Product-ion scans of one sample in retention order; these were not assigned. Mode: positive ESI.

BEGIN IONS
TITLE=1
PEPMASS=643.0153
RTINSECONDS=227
129.099 19
136.073 100
155.079 29
183.146 29
249.155 53
266.110 16
268.161 23
351.197 31
464.745 20
530.330 23
END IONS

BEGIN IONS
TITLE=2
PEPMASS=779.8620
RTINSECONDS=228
120.078 28
136.072 34
181.093 16
233.161 100
245.182 22
261.155 88
292.124 33
350.165 16
392.248 34
421.164 18
END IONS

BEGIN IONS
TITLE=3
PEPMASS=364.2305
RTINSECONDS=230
86.099 7
120.082 100
121.086 7
146.119 22
191.121 13
END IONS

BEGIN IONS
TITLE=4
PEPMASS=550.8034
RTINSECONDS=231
120.082 31
129.105 22
136.078 49
155.084 31
183.152 28
217.138 30
230.118 100
245.132 26
337.228 39
365.225 21
END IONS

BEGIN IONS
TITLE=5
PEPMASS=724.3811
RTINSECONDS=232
169.136 54
197.131 46
215.142 25
233.153 100
285.124 19
326.176 71
475.226 23
542.759 28
543.261 23
570.301 19
END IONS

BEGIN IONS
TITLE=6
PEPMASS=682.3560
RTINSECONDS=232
120.082 12
136.077 19
213.127 57
241.122 53
243.137 13
257.153 21
275.165 16
283.148 18
372.219 100
373.221 20
END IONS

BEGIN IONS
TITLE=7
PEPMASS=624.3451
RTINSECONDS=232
110.072 5
116.072 8
180.104 5
183.152 3
189.089 5
217.085 11
477.997 4
540.014 10
558.024 4
622.039 100
END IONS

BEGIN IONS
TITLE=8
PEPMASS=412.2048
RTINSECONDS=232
120.082 100
121.084 10
130.067 10
136.078 21
145.028 23
147.045 16
159.094 25
175.122 12
177.057 36
361.202 10
END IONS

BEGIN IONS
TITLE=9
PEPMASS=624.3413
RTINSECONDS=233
110.071 12
116.071 20
171.077 7
183.150 5
189.088 11
211.146 6
217.083 21
494.240 6
540.012 10
622.034 100
END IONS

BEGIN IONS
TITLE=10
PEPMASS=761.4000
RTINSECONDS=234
269.109 45
323.175 60
380.176 46
392.196 100
410.207 53
485.245 55
640.372 49
673.347 46
682.357 50
747.877 43
END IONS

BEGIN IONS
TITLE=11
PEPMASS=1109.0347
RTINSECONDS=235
183.149 13
211.144 20
212.103 31
415.235 77
416.238 19
845.413 12
950.961 45
951.463 41
951.963 24
1109.035 100
END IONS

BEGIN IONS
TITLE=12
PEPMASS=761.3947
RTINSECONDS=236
269.107 45
323.172 60
380.173 50
392.193 100
410.205 43
485.242 46
640.367 49
673.344 48
682.351 45
747.872 45
END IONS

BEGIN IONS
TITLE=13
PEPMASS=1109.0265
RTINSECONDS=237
183.148 13
211.143 21
212.102 34
415.232 80
416.235 20
845.407 13
950.954 47
951.456 43
951.957 25
1109.028 100
END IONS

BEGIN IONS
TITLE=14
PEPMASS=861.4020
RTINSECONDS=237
136.074 19
157.096 10
185.091 26
253.118 18
299.137 40
327.132 52
328.136 10
350.169 100
351.172 20
426.200 14
END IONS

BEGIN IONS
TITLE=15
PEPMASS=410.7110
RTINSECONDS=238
70.064 14
120.078 100
141.100 14
147.041 12
169.095 18
177.052 28
217.130 26
219.146 40
247.141 28
259.126 31
END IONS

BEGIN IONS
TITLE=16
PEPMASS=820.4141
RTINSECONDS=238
217.131 12
245.125 9
247.141 9
259.125 100
260.129 13
318.177 8
503.244 31
504.247 9
574.280 10
820.415 12
END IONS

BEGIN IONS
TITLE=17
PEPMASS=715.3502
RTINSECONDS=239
130.048 32
136.073 71
147.074 44
256.141 45
262.100 65
284.136 41
292.125 34
399.162 64
545.229 100
546.230 36
END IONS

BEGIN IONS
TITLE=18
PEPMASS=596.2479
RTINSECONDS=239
126.020 13
208.061 12
213.160 8
227.140 12
319.239 15
337.248 48
338.251 12
462.262 100
463.265 32
480.271 8
END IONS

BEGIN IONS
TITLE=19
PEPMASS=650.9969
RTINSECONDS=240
120.076 100
169.091 22
199.101 15
217.126 36
219.142 97
220.145 15
227.095 37
245.120 17
247.136 46
326.160 20
END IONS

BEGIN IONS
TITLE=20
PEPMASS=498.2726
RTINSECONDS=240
120.077 47
126.016 42
129.097 38
136.070 34
208.057 30
227.135 30
319.231 33
337.242 69
462.253 100
463.253 31
END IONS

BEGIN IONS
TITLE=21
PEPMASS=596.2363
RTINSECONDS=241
126.017 15
208.058 12
227.136 14
227.172 8
319.232 15
337.241 48
338.245 15
462.252 100
463.256 30
464.253 8
END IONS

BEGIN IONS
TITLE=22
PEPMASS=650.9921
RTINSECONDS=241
120.075 100
141.095 14
169.090 18
199.099 16
217.124 34
219.140 82
227.093 34
245.118 16
247.134 41
326.158 19
END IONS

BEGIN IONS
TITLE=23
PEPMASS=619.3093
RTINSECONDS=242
120.075 79
204.125 15
217.125 32
219.140 100
227.093 40
245.118 21
247.134 58
326.158 34
351.189 24
460.728 15
END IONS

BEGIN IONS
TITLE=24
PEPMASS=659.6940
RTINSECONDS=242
86.092 25
129.096 99
130.059 33
159.085 100
200.132 28
231.161 27
439.728 49
440.228 25
496.267 30
595.831 27
END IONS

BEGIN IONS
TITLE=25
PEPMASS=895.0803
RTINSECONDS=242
323.158 22
392.177 30
410.186 20
491.242 15
526.249 11
601.310 100
602.313 25
640.340 50
641.343 17
685.797 11
END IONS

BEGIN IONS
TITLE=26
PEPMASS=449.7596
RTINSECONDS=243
120.076 100
126.050 23
130.045 90
147.071 89
171.143 88
195.106 40
199.137 70
217.126 67
245.120 55
342.170 70
END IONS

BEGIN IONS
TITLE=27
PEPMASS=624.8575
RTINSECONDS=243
70.063 8
169.128 77
170.131 9
197.122 40
229.147 32
310.202 6
539.988 10
622.009 100
623.011 16
624.857 13
END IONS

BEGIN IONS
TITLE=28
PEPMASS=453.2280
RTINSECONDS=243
120.076 100
130.045 47
147.071 43
171.143 42
199.138 34
217.126 57
219.141 31
245.120 33
247.136 23
342.170 23
END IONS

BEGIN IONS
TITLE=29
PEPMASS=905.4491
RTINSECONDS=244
217.126 11
227.095 16
245.120 11
344.171 100
345.174 18
562.285 13
588.284 60
589.286 20
659.319 19
905.448 28
END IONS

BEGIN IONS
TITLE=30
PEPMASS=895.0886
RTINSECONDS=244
323.161 5
342.170 5
392.180 8
410.190 5
455.251 7
601.315 100
602.318 25
640.346 12
700.380 8
752.446 5
END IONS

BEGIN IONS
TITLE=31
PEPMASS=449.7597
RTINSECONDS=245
120.076 82
126.050 24
130.045 93
147.071 79
171.143 100
195.107 35
199.138 67
217.126 56
245.120 46
342.170 60
END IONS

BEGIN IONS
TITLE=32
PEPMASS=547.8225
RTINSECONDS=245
86.093 22
231.163 22
240.150 33
313.682 56
314.183 24
327.680 27
362.207 42
362.708 23
376.204 100
376.705 51
END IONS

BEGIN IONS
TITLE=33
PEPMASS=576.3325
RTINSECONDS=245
86.093 31
129.098 34
183.143 38
231.162 34
342.193 35
390.717 61
391.218 27
404.715 100
405.217 53
447.257 25
END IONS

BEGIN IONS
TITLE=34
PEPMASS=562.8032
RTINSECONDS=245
136.070 21
159.086 100
160.089 25
170.053 31
187.080 22
204.106 29
245.106 40
298.110 22
315.135 25
316.138 21
END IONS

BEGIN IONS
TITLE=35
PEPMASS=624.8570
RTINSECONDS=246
169.128 3
194.111 37
195.114 4
477.974 4
539.989 10
557.998 4
622.009 100
623.012 16
END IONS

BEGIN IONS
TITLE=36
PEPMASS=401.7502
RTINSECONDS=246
70.063 15
110.067 70
166.055 12
178.128 25
183.142 21
211.136 12
223.148 82
251.142 100
252.144 16
364.222 12
END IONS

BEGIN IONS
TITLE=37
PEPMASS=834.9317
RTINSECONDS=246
136.071 72
169.128 23
181.091 45
197.122 22
229.147 66
292.120 100
421.158 64
624.856 31
625.357 23
834.932 60
END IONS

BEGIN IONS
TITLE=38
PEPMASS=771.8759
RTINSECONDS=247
130.045 24
136.070 23
147.071 40
249.152 29
256.136 37
262.095 48
284.130 38
399.153 54
545.217 100
546.221 31
END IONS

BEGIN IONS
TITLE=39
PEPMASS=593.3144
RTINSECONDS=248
343.154 95
344.161 100
345.165 21
466.219 4
467.226 4
468.234 21
469.241 17
470.245 5
591.299 12
593.314 35
END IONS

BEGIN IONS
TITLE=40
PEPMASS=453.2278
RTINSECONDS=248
120.076 100
143.113 15
166.080 48
171.106 13
199.101 34
217.126 72
227.095 67
245.120 45
268.156 12
326.160 17
END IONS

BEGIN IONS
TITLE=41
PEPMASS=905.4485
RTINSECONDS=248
227.095 32
326.161 37
471.209 15
491.235 100
492.238 29
570.274 16
735.348 72
736.351 33
740.374 14
905.448 43
END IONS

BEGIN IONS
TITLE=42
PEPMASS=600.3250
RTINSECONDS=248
86.093 15
120.076 37
129.097 22
132.097 21
136.071 100
183.143 32
211.136 17
244.122 15
339.192 26
591.294 14
END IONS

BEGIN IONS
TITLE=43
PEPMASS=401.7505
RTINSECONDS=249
110.067 41
166.055 36
223.147 42
229.147 32
234.115 27
251.141 100
252.146 16
261.127 18
364.222 34
376.186 17
END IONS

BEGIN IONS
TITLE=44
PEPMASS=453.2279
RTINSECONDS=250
70.063 13
120.076 100
166.080 39
199.101 33
217.126 74
218.130 13
227.095 72
245.121 52
268.157 14
326.160 18
END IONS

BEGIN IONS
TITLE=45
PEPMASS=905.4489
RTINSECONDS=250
217.126 16
227.095 39
245.121 17
326.161 43
471.208 16
491.235 100
492.238 27
735.348 64
736.351 29
905.449 36
END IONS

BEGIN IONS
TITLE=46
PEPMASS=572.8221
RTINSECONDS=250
70.063 8
110.067 22
201.118 9
229.112 14
229.147 100
230.151 14
251.143 10
343.151 26
365.183 8
565.291 18
END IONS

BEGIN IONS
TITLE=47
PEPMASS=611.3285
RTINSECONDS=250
169.127 16
197.122 35
245.106 100
246.109 11
296.188 35
342.171 20
395.253 18
455.252 17
492.303 10
583.305 21
END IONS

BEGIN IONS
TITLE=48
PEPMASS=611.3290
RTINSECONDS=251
120.076 12
169.128 18
197.122 34
245.106 100
246.110 10
296.187 38
342.170 22
395.254 16
455.251 20
583.304 16
END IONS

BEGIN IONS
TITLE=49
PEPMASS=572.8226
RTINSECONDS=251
120.076 28
171.143 53
199.137 50
217.126 24
229.147 89
245.120 30
259.121 100
342.170 39
343.150 26
455.252 37
END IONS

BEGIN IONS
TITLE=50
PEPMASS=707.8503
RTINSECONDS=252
86.093 39
136.071 100
159.086 41
183.143 65
199.101 42
249.152 72
256.136 40
330.191 65
351.191 43
417.163 61
END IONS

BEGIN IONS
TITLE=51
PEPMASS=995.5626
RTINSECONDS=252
197.122 8
296.187 18
395.253 8
455.250 6
601.315 100
602.318 33
603.320 8
700.381 8
849.497 5
995.563 43
END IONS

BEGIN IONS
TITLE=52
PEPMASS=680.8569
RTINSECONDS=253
70.063 5
110.067 8
189.081 9
217.075 18
229.148 100
230.151 14
251.142 6
316.141 6
559.219 5
672.299 6
END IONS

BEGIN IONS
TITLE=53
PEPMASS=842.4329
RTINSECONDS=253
136.071 32
169.128 33
197.122 35
229.147 87
279.126 100
307.120 89
436.159 48
624.857 53
625.359 42
842.435 61
END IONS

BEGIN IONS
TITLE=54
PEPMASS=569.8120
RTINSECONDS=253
86.093 27
120.076 37
136.071 33
171.144 58
180.095 32
199.138 44
245.121 28
259.120 100
342.169 47
455.254 35
END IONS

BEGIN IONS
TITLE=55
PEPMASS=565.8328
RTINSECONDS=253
86.094 29
136.071 36
183.144 46
211.137 42
216.091 44
217.075 37
251.143 100
259.120 46
279.128 29
364.224 80
END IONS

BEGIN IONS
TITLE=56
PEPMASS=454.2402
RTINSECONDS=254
110.067 100
120.077 55
144.061 53
161.087 34
171.144 48
189.081 44
199.138 35
217.076 56
217.127 36
229.148 69
END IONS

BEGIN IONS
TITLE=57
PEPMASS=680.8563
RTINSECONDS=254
70.063 6
110.067 8
189.081 9
217.075 18
229.148 100
230.150 13
251.142 7
316.140 6
559.219 5
672.301 6
END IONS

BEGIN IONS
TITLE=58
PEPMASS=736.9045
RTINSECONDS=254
183.143 69
211.138 100
216.091 89
217.075 77
234.101 66
441.294 59
507.279 57
557.313 51
593.286 80
706.367 94
END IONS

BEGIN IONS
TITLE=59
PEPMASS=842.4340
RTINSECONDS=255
136.070 65
216.090 73
217.075 92
229.147 85
234.101 84
242.142 65
279.125 84
307.119 73
557.312 100
615.311 69
END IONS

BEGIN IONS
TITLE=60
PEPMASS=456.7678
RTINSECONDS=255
110.066 20
120.076 100
136.072 24
144.060 87
161.087 53
171.144 58
199.137 36
217.126 42
245.120 31
342.171 39
END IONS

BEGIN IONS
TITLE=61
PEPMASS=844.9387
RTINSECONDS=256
183.143 41
211.137 54
216.091 77
217.075 100
234.101 90
242.142 53
557.312 97
615.311 58
615.812 42
809.355 42
END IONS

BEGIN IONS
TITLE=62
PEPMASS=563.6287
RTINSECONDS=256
86.094 35
101.067 26
106.046 25
110.067 41
171.071 24
183.143 39
189.081 32
211.137 27
216.091 64
217.076 100
END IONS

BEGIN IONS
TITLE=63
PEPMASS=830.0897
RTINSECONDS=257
116.067 45
217.117 42
226.111 31
273.136 100
340.150 61
365.207 35
453.233 31
638.330 49
753.391 66
754.395 29
END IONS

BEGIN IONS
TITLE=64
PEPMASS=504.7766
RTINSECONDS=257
86.093 31
120.076 89
136.070 13
199.174 19
227.169 13
233.158 100
234.161 23
245.178 25
261.153 50
339.194 11
END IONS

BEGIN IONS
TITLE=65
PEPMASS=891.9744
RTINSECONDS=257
136.071 47
169.128 17
181.091 29
292.120 78
342.228 34
421.159 58
681.397 32
681.898 25
730.355 17
891.975 100
END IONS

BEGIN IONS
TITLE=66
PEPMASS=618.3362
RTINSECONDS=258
162.071 18
169.128 18
197.123 31
259.120 100
296.188 32
342.170 18
395.252 16
455.248 18
539.987 14
583.306 21
END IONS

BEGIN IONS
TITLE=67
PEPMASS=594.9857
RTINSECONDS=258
70.063 14
132.097 13
136.071 100
169.128 28
181.091 55
183.143 24
197.122 22
275.093 17
292.120 64
421.159 29
END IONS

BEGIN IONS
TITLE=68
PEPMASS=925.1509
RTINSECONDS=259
159.086 100
211.138 36
231.162 31
261.114 30
315.135 56
360.181 31
848.432 40
848.769 31
881.451 31
925.151 56
END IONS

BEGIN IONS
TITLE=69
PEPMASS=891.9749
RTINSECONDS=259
136.071 66
169.128 21
181.091 39
197.122 20
292.120 100
342.228 41
421.159 70
681.397 35
681.899 26
891.974 91
END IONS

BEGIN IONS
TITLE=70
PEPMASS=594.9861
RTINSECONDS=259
70.062 13
132.096 13
136.071 100
169.128 27
181.091 48
183.143 22
197.122 14
275.094 14
292.120 50
421.158 24
END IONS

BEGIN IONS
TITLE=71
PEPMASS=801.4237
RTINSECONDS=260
130.045 34
147.071 100
183.143 27
211.137 36
217.075 20
260.152 92
324.218 21
470.283 75
471.285 22
615.310 29
END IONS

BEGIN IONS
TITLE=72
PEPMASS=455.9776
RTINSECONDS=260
86.093 21
120.077 45
136.071 100
166.081 23
169.128 19
181.092 24
213.118 24
217.127 44
241.110 24
292.120 34
END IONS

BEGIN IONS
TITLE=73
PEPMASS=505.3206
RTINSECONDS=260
86.093 38
120.077 100
144.061 68
161.086 58
169.127 38
197.122 71
233.157 81
296.186 49
342.170 41
395.252 40
END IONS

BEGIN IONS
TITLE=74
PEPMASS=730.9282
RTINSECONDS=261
169.127 100
197.122 80
231.162 25
510.786 33
559.311 38
559.812 27
615.851 44
616.352 36
672.391 25
730.928 65
END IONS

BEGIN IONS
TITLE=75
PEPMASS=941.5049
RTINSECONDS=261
136.070 26
181.091 17
292.119 52
421.158 45
441.292 19
730.353 16
730.928 19
731.429 15
825.925 17
941.505 100
END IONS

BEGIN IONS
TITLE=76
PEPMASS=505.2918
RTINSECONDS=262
120.075 40
144.060 100
161.087 72
169.129 50
195.105 19
197.121 98
217.126 17
296.189 59
342.170 38
395.252 49
END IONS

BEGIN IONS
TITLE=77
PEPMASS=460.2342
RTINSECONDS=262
70.062 19
120.076 20
166.055 25
183.142 19
217.125 20
223.149 19
234.115 20
251.141 100
364.222 65
376.186 48
END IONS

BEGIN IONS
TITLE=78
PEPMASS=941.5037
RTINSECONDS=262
136.070 41
181.090 25
292.119 68
421.157 53
441.292 22
730.351 19
730.927 22
825.924 19
826.425 17
941.504 100
END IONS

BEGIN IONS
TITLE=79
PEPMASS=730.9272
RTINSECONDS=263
169.127 100
197.121 78
231.162 22
510.785 30
511.286 19
559.310 34
559.811 25
615.850 37
616.351 30
730.927 48
END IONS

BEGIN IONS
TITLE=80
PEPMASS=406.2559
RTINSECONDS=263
86.093 20
120.076 100
121.079 8
146.112 18
233.156 22
234.160 3
259.192 5
END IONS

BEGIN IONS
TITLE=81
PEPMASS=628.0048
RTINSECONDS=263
86.093 27
136.070 100
169.127 26
181.090 51
183.142 22
197.121 18
231.162 30
275.092 17
292.119 68
421.157 33
END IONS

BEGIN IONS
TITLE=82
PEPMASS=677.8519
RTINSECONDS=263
150.052 38
171.143 67
199.101 31
199.137 100
227.094 67
342.170 37
455.249 39
475.205 32
583.302 77
584.306 31
END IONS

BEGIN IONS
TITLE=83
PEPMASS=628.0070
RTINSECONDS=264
86.093 44
136.070 100
181.091 53
183.143 95
211.137 61
292.120 70
342.228 65
343.151 43
565.291 43
593.285 68
END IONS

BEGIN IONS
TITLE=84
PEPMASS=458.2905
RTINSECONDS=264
110.067 15
166.055 25
183.143 24
211.137 17
223.148 22
234.116 21
251.142 100
364.223 69
365.225 16
376.186 42
END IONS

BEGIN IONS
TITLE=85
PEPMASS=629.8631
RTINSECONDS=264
86.093 39
136.071 87
181.091 44
183.143 100
211.137 60
292.120 56
342.228 72
343.151 47
565.291 47
593.286 74
END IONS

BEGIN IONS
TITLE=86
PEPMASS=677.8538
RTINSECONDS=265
150.053 35
171.143 59
199.101 30
199.137 100
227.095 62
249.119 22
342.170 30
455.250 40
583.305 72
584.306 28
END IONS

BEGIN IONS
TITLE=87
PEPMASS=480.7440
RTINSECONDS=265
120.076 76
121.080 34
126.017 32
136.070 100
146.112 49
181.091 29
191.111 79
192.114 44
219.105 44
337.239 27
END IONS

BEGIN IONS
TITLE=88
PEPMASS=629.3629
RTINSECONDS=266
70.063 32
110.067 39
136.071 55
183.144 100
211.138 64
292.120 31
342.228 75
343.150 50
565.292 49
593.286 69
END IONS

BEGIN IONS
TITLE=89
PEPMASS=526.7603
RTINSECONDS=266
120.076 100
166.081 35
169.092 18
199.101 22
217.127 46
219.142 41
227.096 52
245.121 37
247.136 28
471.209 16
END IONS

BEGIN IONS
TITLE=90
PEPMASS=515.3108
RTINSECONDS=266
126.017 27
208.057 19
227.136 20
227.171 12
319.233 22
337.243 65
338.245 14
365.182 18
462.253 100
463.256 25
END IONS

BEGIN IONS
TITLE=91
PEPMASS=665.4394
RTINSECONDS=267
183.143 59
211.137 91
212.140 12
245.178 15
324.219 18
342.228 100
343.231 21
421.268 12
455.309 9
665.440 53
END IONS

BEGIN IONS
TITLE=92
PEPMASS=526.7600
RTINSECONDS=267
120.076 100
166.081 33
169.091 17
199.101 21
217.127 48
219.142 39
227.095 52
245.121 38
247.136 26
471.210 15
END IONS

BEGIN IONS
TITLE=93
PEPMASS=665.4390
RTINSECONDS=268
183.143 65
211.137 95
212.140 13
245.179 14
324.218 18
342.228 100
343.231 19
421.268 13
455.309 8
665.439 52
END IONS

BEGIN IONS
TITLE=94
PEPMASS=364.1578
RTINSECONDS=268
72.078 4
103.051 17
120.076 100
121.079 8
171.073 5
222.095 6
285.118 7
317.133 6
326.133 36
349.136 5
END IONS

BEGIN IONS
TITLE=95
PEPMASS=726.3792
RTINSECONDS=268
197.122 58
199.101 37
227.095 100
296.188 80
326.161 45
342.170 31
395.254 40
455.251 34
475.208 61
583.306 62
END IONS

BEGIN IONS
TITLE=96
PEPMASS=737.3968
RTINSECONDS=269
183.143 66
189.081 15
211.137 58
217.075 39
245.179 20
342.229 100
343.231 21
615.311 21
615.812 16
672.301 15
END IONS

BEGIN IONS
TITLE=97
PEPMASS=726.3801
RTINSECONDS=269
169.128 31
197.122 62
199.101 35
227.096 100
296.188 80
326.162 45
395.253 35
455.252 36
475.208 59
583.306 59
END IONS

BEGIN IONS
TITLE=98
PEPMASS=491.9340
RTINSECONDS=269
70.063 37
86.093 43
110.067 95
132.098 30
171.070 38
183.143 34
187.102 24
189.080 52
217.075 100
223.149 25
END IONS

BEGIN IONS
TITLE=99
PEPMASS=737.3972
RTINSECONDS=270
110.067 14
183.143 69
189.081 16
211.138 60
217.075 42
245.179 22
316.141 14
342.229 100
343.232 22
615.312 18
END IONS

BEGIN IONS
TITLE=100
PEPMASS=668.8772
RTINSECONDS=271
171.144 60
199.101 32
199.138 100
227.096 64
231.163 28
342.171 28
455.253 38
457.253 27
583.305 73
584.308 30
END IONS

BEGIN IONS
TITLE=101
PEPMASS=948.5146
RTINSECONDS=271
136.071 34
181.091 22
292.121 95
293.124 16
307.120 18
435.175 54
441.294 27
730.931 22
731.433 19
948.515 100
END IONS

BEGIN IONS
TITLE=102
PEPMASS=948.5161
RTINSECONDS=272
136.071 38
181.092 21
279.126 19
292.121 100
307.120 20
435.176 48
441.295 25
730.933 20
731.433 17
948.517 72
END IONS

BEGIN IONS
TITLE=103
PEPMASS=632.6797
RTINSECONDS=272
86.094 28
136.071 100
169.128 41
181.092 43
197.122 21
231.164 32
279.126 30
292.121 75
307.121 19
435.176 22
END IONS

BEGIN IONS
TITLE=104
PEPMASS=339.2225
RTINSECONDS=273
169.095 45
171.111 58
195.111 36
197.126 36
213.120 29
231.132 35
257.146 100
271.162 36
283.161 50
321.213 33
END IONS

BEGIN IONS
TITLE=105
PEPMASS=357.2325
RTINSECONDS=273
119.081 35
133.096 44
145.096 46
147.110 43
159.111 47
185.126 35
199.143 35
213.157 42
341.238 32
355.254 100
END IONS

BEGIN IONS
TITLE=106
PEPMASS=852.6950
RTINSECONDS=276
136.072 28
147.072 68
217.126 31
235.137 36
260.153 38
340.152 29
342.171 43
455.252 41
601.317 100
602.320 41
END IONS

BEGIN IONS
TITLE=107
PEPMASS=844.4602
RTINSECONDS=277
183.143 34
187.138 95
211.138 39
215.133 44
245.179 11
342.229 100
343.232 21
431.201 17
552.359 10
844.460 24
END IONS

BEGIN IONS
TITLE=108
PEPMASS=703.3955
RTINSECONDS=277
86.093 64
136.071 100
181.092 33
199.174 84
227.168 84
231.163 81
258.100 32
292.120 82
421.159 53
647.320 51
END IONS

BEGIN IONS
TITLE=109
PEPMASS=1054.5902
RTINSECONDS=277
136.071 19
199.175 16
227.168 27
292.120 30
421.160 27
441.294 25
518.282 19
647.321 53
648.323 18
1054.590 100
END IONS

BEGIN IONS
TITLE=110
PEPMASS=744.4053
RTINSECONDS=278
183.143 69
189.082 16
211.137 56
217.076 43
245.179 21
296.188 17
316.139 16
342.228 100
343.234 23
622.317 18
END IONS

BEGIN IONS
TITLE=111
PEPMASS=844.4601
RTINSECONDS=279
183.143 37
187.138 100
188.142 11
211.137 41
215.132 46
245.179 12
342.229 97
343.232 18
431.202 17
844.460 15
END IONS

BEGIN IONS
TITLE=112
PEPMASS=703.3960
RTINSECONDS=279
86.094 71
136.071 100
181.091 35
199.174 91
227.168 84
231.163 68
258.099 36
292.120 77
421.160 48
647.319 40
END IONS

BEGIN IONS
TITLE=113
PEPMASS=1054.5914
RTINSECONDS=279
136.071 32
199.174 24
227.168 44
292.120 46
421.159 40
441.294 34
518.283 30
647.321 75
648.325 23
1054.589 100
END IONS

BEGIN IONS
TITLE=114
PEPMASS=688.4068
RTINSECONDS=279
70.063 12
169.128 100
183.143 22
197.122 54
211.138 15
310.203 10
356.244 15
510.789 14
559.312 13
688.406 26
END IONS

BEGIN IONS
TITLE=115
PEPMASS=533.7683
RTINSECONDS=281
120.076 100
166.081 31
213.118 36
217.127 38
219.142 36
241.112 47
245.120 33
247.135 31
318.171 17
483.250 27
END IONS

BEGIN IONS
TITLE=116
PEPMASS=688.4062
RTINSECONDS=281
70.063 18
146.113 10
169.129 100
170.132 10
183.144 27
197.123 52
211.139 24
356.241 14
510.789 12
688.407 19
END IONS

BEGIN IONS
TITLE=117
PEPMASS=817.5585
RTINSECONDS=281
219.140 3
247.161 5
261.178 7
353.239 4
355.252 34
356.257 10
371.246 4
373.263 100
374.267 28
375.270 4
END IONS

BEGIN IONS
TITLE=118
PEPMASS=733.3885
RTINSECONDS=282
164.069 58
197.123 58
199.102 36
227.096 100
296.188 84
326.161 46
395.254 37
455.252 37
489.224 43
583.307 66
END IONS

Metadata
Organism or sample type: Mus musculus
Instrument: impact
Sample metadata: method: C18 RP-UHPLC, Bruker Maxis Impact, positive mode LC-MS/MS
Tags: GNPS, Metabolomics, mus musculus
